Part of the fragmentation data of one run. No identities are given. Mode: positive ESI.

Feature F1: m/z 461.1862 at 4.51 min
large (over 20%): [130.0564,137.0645,148.0676,461.1863]
small (up to 20%): [84.0532,323.0925,364.1461,372.1556,373.1522,459.2485]

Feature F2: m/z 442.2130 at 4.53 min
large (over 20%): [137.0653,177.0595]
small (up to 20%): [133.1073,145.0340,178.0619,250.1478,265.1580,323.0925,375.2388,422.1659]

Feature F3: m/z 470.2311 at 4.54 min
large (over 20%): [345.1489,346.1515]
small (up to 20%): [110.0786,156.0832,180.1073,247.0886,351.1863,369.2023,467.2237,468.3072]

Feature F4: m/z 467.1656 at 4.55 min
large (over 20%): [345.1486,465.2005]
small (up to 20%): [107.0927,110.0778,137.0653,156.0813,225.1626,346.1539,351.1882,369.1973]

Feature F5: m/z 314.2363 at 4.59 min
large (over 20%): [85.0359,314.2364]
small (up to 20%): [86.0378,107.0921,109.1075,111.1222,135.1221,144.1085,153.1318,255.1622]

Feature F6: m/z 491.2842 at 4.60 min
large (over 20%): [369.1983,419.2638,420.2665,491.2845]
small (up to 20%): [233.1689,247.0856,333.1719,351.1870,370.2031,387.2045]

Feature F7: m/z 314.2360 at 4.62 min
large (over 20%): [85.0353,109.1072,314.2377]
small (up to 20%): [107.0927,144.1061,153.1342,159.0335,242.0337,255.1652,260.0406]

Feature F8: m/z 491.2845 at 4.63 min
large (over 20%): [419.2635,491.2851]
small (up to 20%): [233.1653,351.1856,367.1318,369.1960,387.1958,405.1946,420.2656,423.2086]

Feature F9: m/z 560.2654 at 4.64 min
large (over 20%): [148.0093,192.1064,305.1893,373.2014,557.2878,558.2438,558.2879,560.2640]
small (up to 20%): [498.2142,554.2470]

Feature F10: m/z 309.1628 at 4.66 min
large (over 20%): [144.0859,156.0818]
small (up to 20%): [92.0559,95.0924,107.0555,107.0947,108.0515,109.1072,145.0889,199.9955]

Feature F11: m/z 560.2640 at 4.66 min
large (over 20%): [148.0094,192.1062,305.1891,557.2844,558.2408,560.2635]
small (up to 20%): [373.2012,498.2125,554.2473,558.2885]

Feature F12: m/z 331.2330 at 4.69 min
large (over 20%): [270.0558,315.0528,316.0590]
small (up to 20%): [107.0917,109.1065,131.0916,258.0574,286.0488,287.0593,313.2183]

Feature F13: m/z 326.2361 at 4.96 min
large (over 20%): [86.1035,91.0600,93.0766,131.0921,132.1073,133.1077,135.1232,149.1377,159.1219,324.2366]

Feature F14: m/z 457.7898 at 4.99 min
large (over 20%): [247.0896,351.1860,355.2650,389.2522,447.2471]
small (up to 20%): [229.0802,333.1752,353.2018,369.1994,371.2166]

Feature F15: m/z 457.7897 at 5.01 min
large (over 20%): [159.1228,247.0888,333.1768,351.1864,355.2646,369.1991,389.2536,390.2591,447.2430]
small (up to 20%): [229.0788]

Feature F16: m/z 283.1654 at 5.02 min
large (over 20%): [159.1225,206.1187,215.1241,224.1298,233.1339]
small (up to 20%): [105.0768,133.1075,187.1125,200.1176,269.1089]

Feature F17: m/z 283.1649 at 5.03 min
large (over 20%): [105.0765,159.1221,206.1194,215.1239,224.1292,233.1340]
small (up to 20%): [187.1115,197.1129,200.1170,271.1254]

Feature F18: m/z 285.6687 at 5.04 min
large (over 20%): [159.1223,206.1201,215.1239,224.1292,233.1345]
small (up to 20%): [105.0767,187.1104,197.1107,200.1196,271.1223]

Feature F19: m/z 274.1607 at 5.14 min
large (over 20%): [95.0916,105.0757,133.1058,159.1224,196.0995,200.1178,206.1194,215.1251,224.1287,233.1358]

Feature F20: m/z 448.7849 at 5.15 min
large (over 20%): [355.2660,429.2340,447.2439]
small (up to 20%): [147.1218,159.1216,356.2700,430.2377,445.2287,446.2820,446.7831]

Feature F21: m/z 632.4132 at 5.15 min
large (over 20%): [355.2666,447.2436,632.4144]
small (up to 20%): [337.2581,356.2689,373.2759,429.2319,446.2827,448.2488,465.2538]

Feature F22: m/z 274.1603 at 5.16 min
large (over 20%): [95.0933,105.0769,119.0911,147.1209,159.1225,196.0998,206.1195,215.1247,224.1294,233.1333]

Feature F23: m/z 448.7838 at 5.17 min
large (over 20%): [355.2655,429.2334,447.2432]
small (up to 20%): [159.1226,161.1379,356.2711,373.2768,430.2379,445.2283,446.2772]

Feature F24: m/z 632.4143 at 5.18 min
large (over 20%): [355.2652,447.2440,632.4139]
small (up to 20%): [356.2684,373.2740,429.2346,448.2465,465.2535,483.2630,536.2360]

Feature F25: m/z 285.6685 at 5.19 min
large (over 20%): [206.1194,215.1247,224.1291,233.1343]
small (up to 20%): [95.0926,107.0917,133.1078,159.1225,196.1012,200.1195]

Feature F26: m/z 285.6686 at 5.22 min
large (over 20%): [206.1199,215.1241,224.1293,233.1353]
small (up to 20%): [95.0931,105.0760,133.1062,159.1221,196.0991,197.1122]

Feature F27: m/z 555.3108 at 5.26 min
large (over 20%): [555.3120]
small (up to 20%): [85.0359,119.0919,122.0328,130.0553,130.0926,144.1078,164.0437,189.1681,333.2089]

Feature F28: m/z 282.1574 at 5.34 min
large (over 20%): [205.1103,214.1175,223.1231,232.1261]
small (up to 20%): [119.0939,149.1022,189.0918,195.0995,204.1160,224.1286]

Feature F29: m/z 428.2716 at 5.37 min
large (over 20%): [355.2673,356.2699]
small (up to 20%): [145.1072,147.1227,159.1223,213.1687,245.1575,247.1744,373.2783,411.2237]

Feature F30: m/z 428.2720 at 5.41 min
large (over 20%): [355.2666,356.2697]
small (up to 20%): [85.0350,145.1064,159.1223,213.1693,245.1587,247.1735,373.2765,411.2233]

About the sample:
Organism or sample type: Mus musculus
Acquired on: impact
Study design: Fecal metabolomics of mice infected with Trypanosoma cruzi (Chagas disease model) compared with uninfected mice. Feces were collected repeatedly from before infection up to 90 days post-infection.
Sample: time: day 3 post-infection; extract: 50% methanol; treatment: Trypanosoma cruzi infection (CL+Luc); infection phase: post; health: Chagas disease (infected); material: feces; latitude and longitude as deposited: 32.84 N, 117.26 W; method: LC-MS C18 positive ESI, maXis Impact
MassIVE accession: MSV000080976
